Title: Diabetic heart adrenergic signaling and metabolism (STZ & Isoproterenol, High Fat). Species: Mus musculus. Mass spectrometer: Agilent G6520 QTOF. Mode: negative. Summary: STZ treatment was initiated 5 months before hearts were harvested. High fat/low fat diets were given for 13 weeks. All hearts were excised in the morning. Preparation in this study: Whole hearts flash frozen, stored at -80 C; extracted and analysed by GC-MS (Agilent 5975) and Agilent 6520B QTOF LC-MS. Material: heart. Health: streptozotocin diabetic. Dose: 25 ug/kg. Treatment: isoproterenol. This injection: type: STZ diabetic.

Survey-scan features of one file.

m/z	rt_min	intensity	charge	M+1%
325.009	18.15	1.3e3	-	-
231.086	18.15	1.0e3	-	-
292.878	18.17	2.6e3	-	-
447.255	18.17	1.0e3	-	-
304.047	18.17	1.0e3	-	-
312.889	18.17	9.4e2	-	-
245.104	18.17	8.5e2	-	-
116.948	18.20	1.5e3	-	-
272.077	18.20	8.9e2	-	-
253.037	18.22	3.2e3	-	-
234.911	18.22	3.2e3	-	-
310.887	18.22	1.8e3	-	-
268.887	18.22	1.2e3	-	-
463.017	18.22	1.0e3	-	-
345.078	18.22	8.0e2	-	-
447.045	18.23	1.8e3	-	-
252.042	18.23	1.0e3	-	-
435.262	18.23	8.0e2	-	-
489.258	18.25	1.5e3	-	-
307.067	18.25	1.1e3	-	-
352.067	18.28	1.9e3	-	-
160.832	18.28	8.2e2	-	-
281.031	18.30	1.4e3	-	-
177.024	18.30	1.2e3	-	-
174.944	18.30	9.9e2	-	-
210.920	18.35	2.5e3	-	-
196.893	18.35	1.5e3	-	-
581.347	18.35	8.2e2	-	-
287.897	18.36	1.7e3	-	-
366.871	18.36	8.8e2	-	-
233.912	18.38	3.6e3	-	-
364.873	18.38	1.4e3	-	-
233.017	18.40	3.2e3	-	-
129.013	18.41	1.3e3	-	-
174.946	18.41	1.1e3	-	-
391.134	18.41	8.5e2	-	-
59.010	18.43	2.1e3	-	-
340.043	18.43	1.4e3	-	-
173.948	18.43	1.3e3	-	-
408.264	18.43	9.4e2	-	-
